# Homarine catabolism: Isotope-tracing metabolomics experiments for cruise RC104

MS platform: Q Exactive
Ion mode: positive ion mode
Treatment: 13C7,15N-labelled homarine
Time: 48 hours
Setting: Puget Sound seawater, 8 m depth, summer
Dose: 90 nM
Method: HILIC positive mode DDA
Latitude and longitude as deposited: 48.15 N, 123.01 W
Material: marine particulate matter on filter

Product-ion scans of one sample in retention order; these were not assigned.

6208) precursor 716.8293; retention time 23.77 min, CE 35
VS 50-100%: 128.9535 / 486.8385
S 15-50%: 446.8460
M 4-15%: 340.8816 / 499.8279

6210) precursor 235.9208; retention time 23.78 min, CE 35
VS 50-100%: 128.9535 / 129.9569

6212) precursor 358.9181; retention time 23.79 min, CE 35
VS 50-100%: 128.9536
M 4-15%: 340.8817

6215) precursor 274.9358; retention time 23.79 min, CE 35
VS 50-100%: 128.9535
M 4-15%: 234.9176

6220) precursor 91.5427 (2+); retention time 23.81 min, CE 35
VS 50-100%: 80.0350 / 100.0246 / 118.0351
S 15-50%: 63.8652 / 68.9993 / 94.1404 / 123.7003 / 130.8358 / 136.8291 / 142.5603 / 158.0170 / 166.5983 / 181.6485

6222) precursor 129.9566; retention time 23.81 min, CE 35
VS 50-100%: 129.9570
S 15-50%: 62.9825

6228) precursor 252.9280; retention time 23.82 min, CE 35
VS 50-100%: 128.9536
M 4-15%: 226.9363 / 234.9177

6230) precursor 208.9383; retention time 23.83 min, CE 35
VS 50-100%: 128.9536

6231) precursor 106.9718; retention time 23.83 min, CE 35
VS 50-100%: 59.6467 / 73.0022 / 73.0750 / 74.8278 / 83.3029 / 92.6221

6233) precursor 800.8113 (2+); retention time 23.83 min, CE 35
VS 50-100%: 128.9536 / 552.8104
M 4-15%: 976.6675

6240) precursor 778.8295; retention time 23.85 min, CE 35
VS 50-100%: 128.9536 / 486.8387
S 15-50%: 446.8463
M 4-15%: 340.8820 / 504.8489

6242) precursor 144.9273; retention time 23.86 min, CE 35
VS 50-100%: 144.9274
W 0-4%: 73.0153 / 121.9662 / 140.1295

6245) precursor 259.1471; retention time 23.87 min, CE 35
VS 50-100%: 128.9536
M 4-15%: 71.0897 / 75.0347 / 85.9059 / 86.9370 / 94.9778 / 102.0668 / 159.1330 / 162.1520 / 188.0986 / 195.0571

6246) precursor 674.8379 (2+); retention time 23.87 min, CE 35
VS 50-100%: 128.9536 / 466.8423
S 15-50%: 446.8460 / 764.7387 / 822.7417
M 4-15%: 144.9274 / 467.3441 / 658.7746 / 870.7035 / 888.7144

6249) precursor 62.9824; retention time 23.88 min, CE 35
VS 50-100%: 62.9825
W 0-4%: 52.8227 / 53.0270

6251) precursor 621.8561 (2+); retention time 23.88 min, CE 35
VS 50-100%: 128.9536 / 413.8599
S 15-50%: 658.7745 / 698.7673

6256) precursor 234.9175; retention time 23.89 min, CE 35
VS 50-100%: 128.9536

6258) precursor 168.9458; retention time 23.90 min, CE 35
VS 50-100%: 128.9536

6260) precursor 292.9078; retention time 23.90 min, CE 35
VS 50-100%: 128.9536
S 15-50%: 292.9080
M 4-15%: 146.9256 / 226.9364

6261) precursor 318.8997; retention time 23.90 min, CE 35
VS 50-100%: 128.9536
S 15-50%: 274.9102
M 4-15%: 234.9176

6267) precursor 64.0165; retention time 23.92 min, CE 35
VS 50-100%: 52.1837 / 55.2789 / 58.0038

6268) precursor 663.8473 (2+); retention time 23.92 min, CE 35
VS 50-100%: 128.9535 / 446.8459
S 15-50%: 764.7384
M 4-15%: 447.3472 / 658.7736

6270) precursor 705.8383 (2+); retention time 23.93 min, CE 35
VS 50-100%: 128.9536 / 466.8424
S 15-50%: 764.7389
M 4-15%: 446.8460 / 467.3444 / 658.7747 / 822.7418 / 870.7036

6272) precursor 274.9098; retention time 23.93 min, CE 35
VS 50-100%: 128.9536
M 4-15%: 234.9177 / 274.9101

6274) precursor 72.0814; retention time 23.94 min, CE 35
VS 50-100%: 72.0815
S 15-50%: 55.0550
M 4-15%: 57.0581
W 0-4%: 56.0503

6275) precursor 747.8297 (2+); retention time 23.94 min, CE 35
VS 50-100%: 128.9536 / 499.8284
S 15-50%: 870.7033 / 888.7138
M 4-15%: 658.7751 / 764.7393

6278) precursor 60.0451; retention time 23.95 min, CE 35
VS 50-100%: 60.0452

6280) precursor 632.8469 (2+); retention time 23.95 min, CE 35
VS 50-100%: 128.9537 / 446.8462
M 4-15%: 340.8821 / 464.8575 / 764.7396

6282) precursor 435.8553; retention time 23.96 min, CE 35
VS 50-100%: 128.9536

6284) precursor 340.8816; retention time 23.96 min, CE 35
VS 50-100%: 128.9535
M 4-15%: 234.9176 / 340.8817
